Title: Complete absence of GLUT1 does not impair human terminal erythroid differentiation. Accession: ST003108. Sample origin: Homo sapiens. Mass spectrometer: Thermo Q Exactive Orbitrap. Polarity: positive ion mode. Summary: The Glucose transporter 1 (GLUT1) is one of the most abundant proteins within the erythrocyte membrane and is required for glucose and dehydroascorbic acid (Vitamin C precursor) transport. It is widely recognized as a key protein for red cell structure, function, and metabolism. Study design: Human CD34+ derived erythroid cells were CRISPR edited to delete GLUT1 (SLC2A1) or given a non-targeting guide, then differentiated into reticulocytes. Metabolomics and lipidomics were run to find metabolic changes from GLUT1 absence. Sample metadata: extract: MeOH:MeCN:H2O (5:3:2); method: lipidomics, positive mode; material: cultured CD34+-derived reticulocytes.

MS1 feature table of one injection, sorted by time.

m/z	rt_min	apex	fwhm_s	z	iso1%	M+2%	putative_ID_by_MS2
689.5580	2.78	5.2e6	5	1	42	10
754.5366	2.78	3.6e6	5	1	45	-
730.5366	2.78	3.5e6	8	1	45	-	PC 32:2, C40H76NO8P [M+H]+
836.5419	2.78	2.2e6	6	1	51	-
1031.6905	2.78	1.9e6	4	-	-	-
904.5889	2.78	1.3e6	4	-	-	-
788.5895	2.78	9.3e5	4	1	46	-
1283.8275	2.78	7.1e5	4	1	82	-
1267.8324	2.78	5.6e5	10	1	81	-
447.3462	2.78	5.0e5	8	1	27	-
887.5622	2.78	4.8e5	5	1	81	-
728.5764	2.78	2.7e5	5	-	-	-
812.5421	2.80	2.8e7	5	1	49	14
627.5337	2.80	2.2e6	5	1	47	-
834.5239	2.80	1.2e6	5	1	49	-
505.3994	2.80	5.5e5	6	1	32	-
737.4990	2.80	4.0e5	5	-	-	-
788.5422	2.80	4.0e5	5	-	-	-
736.4896	2.80	3.6e5	5	-	-	-
519.3427	2.80	2.5e5	18	-	-	-
854.5672	2.80	2.5e5	4	1	52	-
341.3045	2.80	2.0e5	5	-	-	-
780.5520	2.82	9.9e6	5	1	49	-
838.5571	2.82	3.0e6	6	1	53	-
838.6046	2.82	2.1e6	5	1	51	-
830.5677	2.82	1.8e6	4	1	53	-
385.3459	2.82	1.5e6	6	-	-	-
713.4940	2.82	2.9e5	6	-	-	-
802.5355	2.82	2.6e5	5	-	-	-
703.5732	2.85	7.6e7	4	1	44	10
756.5520	2.85	8.9e6	6	1	46	-
706.5365	2.85	6.1e6	4	1	43	-	PC 30:0, C38H76NO8P [M+H]+
462.1456	2.85	6.0e6	4	1	36	22
445.1191	2.85	4.1e6	6	1	37	22
744.5519	2.85	2.5e6	5	1	52	-	C41H79NO8P+
814.6046	2.85	2.4e6	5	1	51	-
768.5520	2.85	2.3e6	5	1	51	-
383.3300	2.85	1.2e6	5	1	29	-
864.5731	2.85	8.8e5	4	1	45	-
429.0879	2.85	3.5e5	8	1	43	-
860.5387	2.85	2.0e5	6	-	-	-
788.5202	2.87	3.4e6	4	1	52	-
738.5052	2.87	2.6e6	5	1	43	-
890.5878	2.87	3.3e5	5	-	-	-
798.5635	2.87	2.0e5	6	-	-	-
806.5670	2.89	3.5e7	5	1	53	-
732.5519	2.89	3.5e7	5	1	45	-
864.6200	2.89	1.1e7	5	1	54	-
790.6047	2.89	1.0e7	5	-	-	-
729.5886	2.89	9.6e6	5	-	-	-
764.5207	2.89	6.3e6	6	1	47	-
832.5824	2.89	5.1e6	5	1	55	-
840.5728	2.89	4.7e6	5	1	55	-
770.5662	2.89	2.1e6	5	1	41	-
890.6349	2.89	1.7e6	5	1	56	-
1251.8356	2.89	1.6e6	5	-	-	-
794.5654	2.89	1.3e6	5	-	-	-	C45H81NO8P+
754.5339	2.89	1.1e6	5	1	45	-
828.5491	2.89	1.1e6	4	1	53	-
1249.8214	2.89	8.1e5	5	1	75	-
714.5047	2.89	8.0e5	5	-	-	-
856.5820	2.89	7.5e5	6	1	55	-	PC 42:9, C50H82NO8P [M+H]+
369.3507	2.89	5.4e5	5	-	-	-
828.6175	2.89	5.3e5	4	-	-	-
1208.7949	2.89	4.6e5	8	1	98	-
862.5534	2.89	4.5e5	5	-	-	-
844.5237	2.89	4.3e5	4	-	-	-
786.5027	2.89	4.1e5	8	-	-	-
782.5666	2.91	2.8e8	4	1	50	-
840.6195	2.91	2.9e7	5	1	54	-
804.5486	2.91	5.8e6	4	1	52	-	C46H79NO8P+
820.5222	2.91	2.3e6	5	1	45	-	C42H81KNNaO8P+
1210.8086	2.91	2.1e6	5	1	79	34
717.5880	2.91	8.1e5	4	-	-	-
1226.8053	2.91	4.2e5	6	1	83	-
814.5337	2.91	3.8e5	4	1	57	-
758.5671	2.93	2.0e8	5	1	47	-	C42H81NO8P+
808.5819	2.93	4.8e7	6	1	52	-
816.6196	2.93	1.7e7	5	1	51	-
790.5352	2.93	2.7e6	6	1	45	-
720.5515	2.93	1.4e6	5	1	38	-	PC 31:0, C39H78NO8P [M+H]+
796.5232	2.93	1.4e6	5	-	-	-
858.5976	2.93	1.2e6	5	1	66	-
846.5364	2.93	2.6e5	6	-	-	-
740.5205	2.95	5.1e7	5	1	46	12
746.5674	2.95	5.3e6	5	1	45	-
834.5976	2.95	5.0e6	6	1	51	-	C48H85NO8P+
866.6341	2.95	4.8e6	8	1	47	-
716.5210	2.95	3.6e6	4	1	41	-	C39H75NO8P+
762.5028	2.95	1.3e6	6	1	46	-
790.5713	2.95	9.9e5	9	1	54	-
1498.0809	2.95	7.6e5	4	-	-	-
892.6483	2.95	6.2e5	9	1	59	-
831.5693	2.95	5.0e5	5	-	-	-
820.5802	2.95	2.9e5	5	-	-	-
766.5359	2.97	3.1e7	5	1	48	-
766.5718	2.97	1.0e7	4	1	51	-
796.5822	2.97	7.4e6	6	1	50	18	C45H83NO8P+
772.5824	2.97	4.9e6	5	1	47	-
824.6250	2.97	1.3e6	4	-	-	-
718.5727	2.97	1.2e6	4	-	-	-	PC O-32:1, C40H80NO7P [M+H]+
854.6352	2.97	1.0e6	4	-	-	-
816.5512	2.97	8.4e5	5	1	48	-
831.6380	2.97	3.1e5	5	-	-	-
536.1641	2.99	3.9e7	5	1	50	-
768.5871	2.99	3.4e7	4	1	49	15	PC O-36:4, C44H82NO7P [M+H]+
734.5675	2.99	2.7e7	5	1	42	-
792.5875	2.99	1.3e7	5	1	51	-
792.5508	2.99	3.8e6	6	1	49	-
742.5723	2.99	2.4e6	5	1	46	-
731.6042	2.99	2.3e6	5	1	46	-
748.5259	2.99	1.7e6	6	1	54	-
860.6135	2.99	1.2e6	5	1	54	-
850.6407	2.99	1.1e6	5	1	59	-
807.6358	2.99	5.2e5	5	-	-	-
802.6400	2.99	4.2e5	6	-	-	-
822.5970	2.99	4.0e5	5	-	-	-
876.6556	2.99	3.4e5	5	1	63	-
760.5827	3.01	3.0e8	5	1	47	13	C42H82NO8P [M+H]+
794.6029	3.01	7.5e7	5	1	51	-
818.6353	3.01	2.3e7	6	1	51	-
724.5254	3.01	1.1e7	4	1	46	12	C41H75NO7P+
852.6558	3.01	6.1e6	5	1	53	-
744.5883	3.01	4.8e6	8	1	48	-
184.0729	3.01	2.2e6	14	1	5	-
816.5858	3.01	1.7e6	6	1	48	-
774.5408	3.01	1.7e6	5	1	39	-
757.6202	3.01	1.1e6	5	-	-	-
754.5356	3.01	1.0e6	5	1	51	-
828.6530	3.01	4.5e5	6	1	36	-
190.1432	3.01	4.3e5	8	-	-	-
810.5979	3.03	7.7e7	6	1	52	15	PC 38:4, C46H84NO8P [M+H]+
786.5980	3.03	5.3e7	5	1	49	-
1194.8148	3.03	4.9e7	4	1	83	35
750.5412	3.03	1.6e7	5	1	47	-
868.6508	3.03	9.4e6	5	1	50	17
836.6134	3.03	6.6e6	5	1	55	-
844.6514	3.03	6.3e6	4	1	49	13
718.5363	3.03	4.2e6	4	1	46	-
783.6354	3.03	1.9e6	5	-	-	-
833.5849	3.03	8.6e5	5	-	-	-
894.6656	3.03	7.8e5	5	1	50	-
748.5825	3.03	6.9e5	4	1	48	-
878.6701	3.03	5.7e5	8	1	51	-	C51H93NO8P+
772.5236	3.03	5.2e5	6	1	37	-
848.5544	3.03	5.2e5	6	1	61	-
824.5551	3.03	3.9e5	4	-	-	-	C44H84KNO8P+
781.5907	3.03	3.7e5	6	-	-	-
768.5521	3.06	2.9e7	5	1	48	13
1235.8418	3.06	6.4e6	5	1	86	40
774.5985	3.06	5.4e6	5	1	45	-
820.6174	3.06	5.1e6	8	1	61	-
809.6513	3.06	5.1e6	4	1	42	-
794.5678	3.06	2.9e6	9	1	52	-
776.5568	3.06	1.9e6	8	1	52	-
790.5345	3.06	1.5e6	4	1	44	-
782.6032	3.06	1.5e6	5	1	43	-
862.6294	3.06	8.4e5	5	-	-	-
627.5330	3.06	6.9e5	5	-	-	-
429.3718	3.06	6.5e5	8	-	-	-
832.6498	3.06	4.8e5	8	-	-	-
826.6033	3.06	3.3e5	5	-	-	-
746.6044	3.08	2.8e7	4	1	48	12
744.5526	3.08	1.5e6	5	1	46	-
738.5412	3.08	6.0e5	5	1	40	-
846.6333	3.08	4.5e5	4	1	56	-
806.5083	3.08	3.3e5	4	-	-	-
808.6207	3.08	3.2e5	5	-	-	-
796.6191	3.10	1.9e7	5	1	48	13
772.6200	3.10	1.2e7	4	1	49	-
822.6348	3.10	6.7e6	6	1	50	-	PC O-40:5, C48H88NO7P [M+H]+
610.1834	3.10	4.2e6	4	-	-	-
854.6719	3.10	1.3e6	5	1	55	-
702.5420	3.10	8.4e5	6	-	-	-	C39H77NO7P+
835.6665	3.10	7.8e5	4	1	52	-
449.3367	3.10	6.9e5	9	1	30	-
820.5831	3.10	5.9e5	5	1	53	-
880.6871	3.10	4.6e5	5	-	-	-
550.6279	3.10	4.0e5	5	-	-	-
896.6790	3.10	2.1e5	8	-	-	-
759.6365	3.10	2.1e5	5	-	-	-
752.5579	3.12	1.4e7	5	1	48	22
788.6151	3.12	1.3e7	4	1	48	13	C44H87NO8P+
778.5731	3.12	4.4e6	5	1	49	-
838.6294	3.12	3.2e6	6	1	56	15
780.5889	3.12	3.1e6	4	1	44	-
785.6519	3.12	2.1e6	5	1	44	15	SM 40:2;O2, C45H89N2O6P [M+H]+
728.5578	3.12	8.2e5	5	1	47	-
800.5551	3.12	3.3e5	6	1	44	-
802.5711	3.12	3.2e5	10	1	39	-
864.6462	3.12	3.1e5	4	-	-	-	PC 42:5, C50H90NO8P [M+H]+
844.6167	3.12	2.3e5	9	1	63	-
811.6673	3.14	7.0e6	5	1	51	-
848.6504	3.14	1.3e6	5	1	54	-
797.5877	3.14	8.2e5	6	-	-	-
833.6494	3.14	5.3e5	5	1	55	-
663.4530	3.16	1.7e7	5	1	47	-	C42H64O4P+
721.5059	3.16	1.5e7	5	1	50	-
837.6834	3.16	8.9e5	4	-	-	-
203.1126	3.16	4.4e5	45	-	-	-
874.6666	3.16	2.3e5	8	-	-	-
824.6475	3.18	1.1e6	9	1	54	13	PC O-40:4, C48H90NO7P [M+H]+
685.2040	3.18	2.7e5	6	-	-	-
263.1701	3.18	2.2e5	36	1	19	-
813.6801	3.20	1.8e6	9	1	53	14	SM 42:2;O2, C47H93N2O6P [M+H]+
850.6671	3.20	7.2e5	5	1	56	-
783.6070	3.20	2.3e5	7	-	-	-
219.0903	3.20	2.0e5	35	-	-	-
876.6832	3.23	4.8e5	7	1	56	-	PC O-44:6, C52H94NO7P [M+H]+
878.6985	3.29	2.2e5	5	-	-	-
699.5956	3.45	2.3e5	4	-	-	-
399.1777	3.53	5.1e5	102	-	-	-
441.2247	3.55	2.4e5	98	1	24	-
381.1672	3.62	2.5e5	84	-	-	-
768.7070	3.62	2.0e5	4	-	-	-
796.7381	3.66	3.8e5	4	-	-	-	TG 46:0, C49H94O6 [M+NH4]+
810.7538	3.69	2.5e5	4	-	-	-
824.7696	3.71	3.8e5	4	1	55	-
478.3890	3.77	2.7e5	101	-	-	-
183.1856	3.79	1.5e6	89	-	-	-
338.3416	3.79	3.5e5	103	-	-	-	C22H44NO+
198.2046	3.79	2.2e5	90	-	-	-
149.0233	3.90	8.2e5	111	-	-	-	C8H5O3+
197.2012	3.92	1.6e6	91	-	-	-	C12H25N2+
256.2633	3.92	1.2e6	80	-	-	-	C16H34NO+
478.3163	3.92	9.9e5	85	1	30	-
377.2151	3.92	8.4e5	81	-	-	-
191.1066	3.92	7.7e5	82	-	-	-
155.1542	3.92	7.3e5	87	1	10	-
284.2947	3.92	6.7e5	84	1	20	-
359.2047	3.92	6.3e5	93	-	-	-
466.2588	3.92	6.2e5	84	-	-	-	C28H36NO5+
141.1386	3.92	3.9e5	87	-	-	-
251.1641	3.92	3.9e5	86	-	-	-	C15H23O3+
169.1699	4.01	8.3e5	85	1	10	-
376.2118	4.03	3.7e6	82	-	-	-	Bisphenol A (2,3-dihydroxypropyl) glycidyl ether, C21H26O5 [M+NH4]+
209.1172	4.03	2.6e6	84	1	14	-	C12H17O3+
436.2692	4.03	1.6e6	80	1	26	-	C24H38NO6+
130.1591	4.03	5.8e5	95	1	10	-	C8H20N+
419.2426	4.03	4.4e5	80	-	-	-
135.0805	4.03	4.0e5	84	-	-	-	C9H11O+
484.2693	4.06	1.3e6	78	1	32	6	C28H38NO6+
395.2258	4.06	9.4e5	86	-	-	-
418.2223	4.06	3.3e5	80	-	-	-	C23H32NO6+
526.3163	4.06	3.1e5	78	-	-	-	C31H44NO6+
436.2334	4.06	2.8e5	77	-	-	-	C23H34NO7+
377.1964	4.25	4.0e5	85	1	23	-
419.2619	4.25	2.5e5	91	-	-	-
358.2012	4.62	2.7e6	94	-	-	-	Bisphenol A diglycidyl ether, C21H24O4 [M+NH4]+
418.2585	4.62	1.1e6	89	-	-	-	C24H36NO5+
247.0506	4.62	5.1e5	70	-	-	-
290.0815	4.62	3.0e5	63	-	-	-
394.2223	4.73	4.3e6	86	-	-	-	C21H28O6 [M+NH4]+
132.1383	4.77	4.3e6	109	1	8	-	C7H18NO+
146.1539	4.77	4.9e5	111	1	9	-	C8H20NO+
263.2692	4.77	4.6e5	8	1	15	-
249.2536	4.79	1.1e6	9	1	14	-
235.2380	4.79	9.9e5	8	1	13	-
199.9991	4.79	7.7e5	8	-	-	-
203.1128	4.79	7.5e5	6	1	7	14
200.0594	4.79	6.8e5	5	-	-	-
184.0819	4.79	5.8e5	5	-	-	-
219.0301	4.79	5.4e5	8	1	7	-
219.0904	4.79	5.4e5	6	1	14	-
261.1808	4.79	5.0e5	6	-	-	-
178.0499	4.79	3.4e5	6	-	-	-
263.1703	4.79	3.3e5	6	1	12	-
244.1394	4.79	2.9e5	5	-	-	-
204.9950	4.79	2.4e5	6	-	-	-
198.2091	4.82	3.9e6	5	2	26	-
199.0012	4.82	2.3e6	6	1	6	37
256.2745	4.82	1.8e6	5	1	16	-	C15H34N3+
139.9879	4.82	1.3e6	6	1	4	44
218.0322	4.82	8.5e5	6	1	7	38
159.0189	4.82	7.3e5	6	-	-	-
282.2903	4.82	6.2e5	5	-	-	-	C17H36N3+
184.1809	4.82	4.2e5	6	-	-	-	C10H22N3+
181.0144	4.82	4.2e5	8	-	-	-
140.9857	4.82	3.8e5	6	-	-	-
161.0143	4.82	3.2e5	6	-	-	-
158.0110	4.82	2.9e5	6	-	-	-
238.0613	4.82	2.7e5	5	-	-	-
197.0221	4.82	2.4e5	6	-	-	-
155.9953	4.82	2.3e5	6	-	-	-
157.9746	4.82	2.2e5	6	-	-	-
140.9956	4.82	2.1e5	6	-	-	-
395.4107	4.84	4.0e6	6	1	27	3
277.1757	4.84	3.3e6	5	1	12	2	C12H25N2O5+
146.1651	4.84	3.2e6	5	1	8	-	spermidine, C7H19N3 [M+H]+
227.2229	4.84	1.4e6	5	1	12	-	C12H27N4+
158.1652	4.84	7.4e5	6	1	9	-	C8H20N3+
245.2335	4.84	7.2e5	5	-	-	-	N1-acetylspermine, C12H28N4O [M+H]+
215.2231	4.84	2.8e5	5	-	-	-	C11H27N4+
233.1495	4.84	2.6e5	6	-	-	-
129.1387	4.84	2.4e5	5	-	-	-	C7H17N2+
279.2542	4.84	2.2e5	5	-	-	-
